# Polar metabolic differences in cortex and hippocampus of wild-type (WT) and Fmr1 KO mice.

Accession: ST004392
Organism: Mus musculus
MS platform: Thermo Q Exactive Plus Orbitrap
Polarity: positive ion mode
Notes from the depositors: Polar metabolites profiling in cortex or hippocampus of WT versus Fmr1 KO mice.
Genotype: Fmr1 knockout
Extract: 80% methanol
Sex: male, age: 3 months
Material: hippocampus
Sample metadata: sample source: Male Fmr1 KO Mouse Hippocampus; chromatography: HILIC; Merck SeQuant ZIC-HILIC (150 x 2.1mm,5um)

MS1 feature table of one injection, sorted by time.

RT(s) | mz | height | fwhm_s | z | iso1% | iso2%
73 | 435.167 | 3.0e5 | 13 | - | - | -
73 | 131.064 | 2.5e5 | 15 | - | - | -
73 | 191.085 | 2.3e5 | 6 | - | - | -
73 | 423.130 | 2.3e5 | 16 | - | - | -
73 | 369.083 | 2.1e5 | 15 | - | - | -
73 | 200.143 | 1.9e5 | 15 | - | - | -
73 | 198.128 | 1.8e5 | 15 | - | - | -
73 | 444.404 | 1.8e5 | 15 | - | - | -
73 | 437.164 | 1.5e5 | 15 | - | - | -
73 | 183.095 | 1.0e5 | 13 | - | - | -
73 | 181.097 | 3.7e4 | 13 | - | - | -
73 | 160.076 | 3.5e4 | 23 | - | - | -
75 | 278.038 | 4.9e5 | 15 | - | - | -
75 | 105.954 | 4.8e5 | 6 | - | - | -
75 | 224.914 | 3.2e5 | 15 | - | - | -
75 | 115.087 | 3.0e5 | 13 | - | - | -
75 | 226.912 | 2.8e5 | 17 | - | - | -
75 | 73.077 | 2.8e5 | 12 | - | - | -
75 | 235.080 | 3.6e4 | 29 | - | - | -
75 | 195.138 | 2.9e4 | 13 | - | - | -
75 | 192.159 | 2.6e4 | 18 | - | - | -
76 | 409.271 | 2.6e5 | 12 | - | - | -
76 | 94.066 | 2.2e5 | 12 | - | - | -
76 | 99.092 | 2.1e5 | 12 | - | - | -
76 | 85.077 | 2.0e5 | 12 | - | - | -
76 | 129.048 | 1.4e5 | 12 | - | - | -
76 | 141.139 | 1.0e5 | 12 | - | - | -
76 | 213.138 | 1.0e5 | 15 | - | - | -
76 | 101.108 | 9.3e4 | 15 | - | - | -
76 | 188.107 | 9.2e4 | 15 | - | - | -
76 | 130.164 | 6.1e4 | 16 | - | - | -
76 | 458.384 | 6.0e4 | 12 | - | - | -
76 | 137.065 | 5.4e4 | 6 | - | - | -
76 | 130.065 | 4.7e4 | 7 | - | - | -
76 | 138.066 | 3.7e4 | 20 | - | - | -
76 | 127.062 | 3.5e4 | 44 | - | - | -
76 | 161.111 | 3.4e4 | 23 | - | - | -
76 | 151.075 | 2.6e4 | 20 | - | - | -
77 | 217.107 | 4.9e4 | 41 | - | - | -
77 | 237.196 | 4.1e4 | 66 | - | - | -
